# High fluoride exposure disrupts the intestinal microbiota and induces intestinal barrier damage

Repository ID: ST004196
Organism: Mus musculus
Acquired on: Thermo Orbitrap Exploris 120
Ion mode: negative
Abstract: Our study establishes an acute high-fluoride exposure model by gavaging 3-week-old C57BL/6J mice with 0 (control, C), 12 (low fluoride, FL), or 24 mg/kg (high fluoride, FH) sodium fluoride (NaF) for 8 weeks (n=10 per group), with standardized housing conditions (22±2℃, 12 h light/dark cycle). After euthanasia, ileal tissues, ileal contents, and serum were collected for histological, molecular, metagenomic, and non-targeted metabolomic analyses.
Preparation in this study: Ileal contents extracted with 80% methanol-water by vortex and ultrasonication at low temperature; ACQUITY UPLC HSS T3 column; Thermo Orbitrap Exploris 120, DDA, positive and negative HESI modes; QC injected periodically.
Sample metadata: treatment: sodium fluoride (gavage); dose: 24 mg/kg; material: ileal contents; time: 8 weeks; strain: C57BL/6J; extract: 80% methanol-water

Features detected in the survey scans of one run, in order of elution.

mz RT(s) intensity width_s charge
409.235 409 7.0e5 3 -
888.676 409 3.4e6 7 -
608.525 409 3.3e6 4 1
466.165 409 2.8e6 3 -
601.523 409 1.7e6 3 -
232.931 409 1.1e6 3 -
602.446 409 9.6e5 3 1
479.319 409 9.5e5 3 -
728.632 409 8.4e5 3 -
393.320 409 8.0e5 3 -
474.361 409 7.1e5 3 -
591.410 409 6.4e5 2 -
272.231 409 5.8e5 3 -
759.561 409 5.6e5 3 -
479.338 409 5.5e5 2 -
577.205 409 5.0e5 4 -
337.205 409 4.6e5 3 -
710.630 409 4.3e5 3 -
698.592 409 4.3e5 4 -
588.466 409 2.1e6 3 1
557.298 409 1.7e6 4 1
297.152 409 1.5e6 3 1
473.282 409 1.4e6 6 1
876.676 409 8.8e5 8 1
586.504 409 6.7e5 3 -
493.296 409 6.1e5 6 -
521.493 409 6.1e5 4 -
622.504 409 5.7e5 3 -
525.324 409 5.7e5 4 1
906.849 409 5.5e5 3 -
412.387 409 5.5e5 3 -
459.278 409 5.4e5 4 -
724.608 409 5.1e5 3 -
484.279 409 4.8e5 4 -
715.582 409 4.6e5 6 -
313.238 409 4.6e5 3 -
401.289 410 1.7e6 2 1
573.291 410 7.6e5 4 -
610.278 410 6.6e5 4 -
431.316 410 6.0e5 2 -
425.362 410 5.5e5 3 -
509.330 410 5.3e5 4 -
181.071 410 4.8e5 4 -
269.212 410 4.6e5 4 -
507.272 410 4.1e5 4 -
165.019 410 2.3e6 6 -
128.928 410 2.1e6 8 -
100.930 410 1.4e6 5 -
862.659 410 9.7e5 5 -
144.917 410 9.6e5 1 -
382.197 410 7.1e5 5 -
427.160 410 6.5e5 6 -
395.316 410 6.3e5 2 -
467.282 410 6.0e5 4 -
192.928 410 6.0e5 9 -
493.462 410 5.2e5 5 -
146.922 410 3.9e6 9 -
385.192 410 2.4e6 6 -
552.241 410 1.8e6 2 1
100.938 410 1.7e6 8 -
145.926 410 1.4e6 8 -
433.331 410 1.1e6 2 1
584.517 410 8.8e5 5 -
684.613 410 8.5e5 4 1
834.629 410 8.3e5 6 1
475.342 410 8.1e5 2 -
117.919 410 7.4e5 8 -
470.197 410 6.9e5 5 -
651.503 410 6.2e5 3 -
860.683 410 5.9e5 6 -
764.525 410 5.4e5 1 1
758.540 410 4.6e5 4 -
492.241 410 4.4e5 2 -
100.937 410 1.7e6 8 -
476.314 410 1.2e6 2 -
116.933 410 6.8e5 5 -
531.315 410 4.3e5 3 -
724.458 411 1.1e6 2 -
144.916 411 1.1e6 6 -
405.313 411 1.0e6 3 -
297.243 411 1.0e6 4 -
717.599 411 8.0e5 3 1
215.032 411 5.8e5 4 -
481.298 411 4.4e5 6 -
437.324 411 4.2e5 2 -
590.492 411 1.2e6 3 1
100.960 411 6.3e5 4 -
575.480 411 5.9e5 3 -
799.556 411 4.7e5 4 -
365.245 411 1.9e6 2 1
650.499 411 1.4e6 3 -
598.497 411 1.4e6 4 -
640.470 411 1.1e6 2 1
100.939 411 7.1e5 8 -
427.199 412 1.2e6 3 1
541.446 412 9.3e5 3 1
680.455 412 8.9e5 4 1
722.429 412 5.7e5 2 -
530.121 412 4.6e5 3 1
600.494 412 4.2e5 4 -
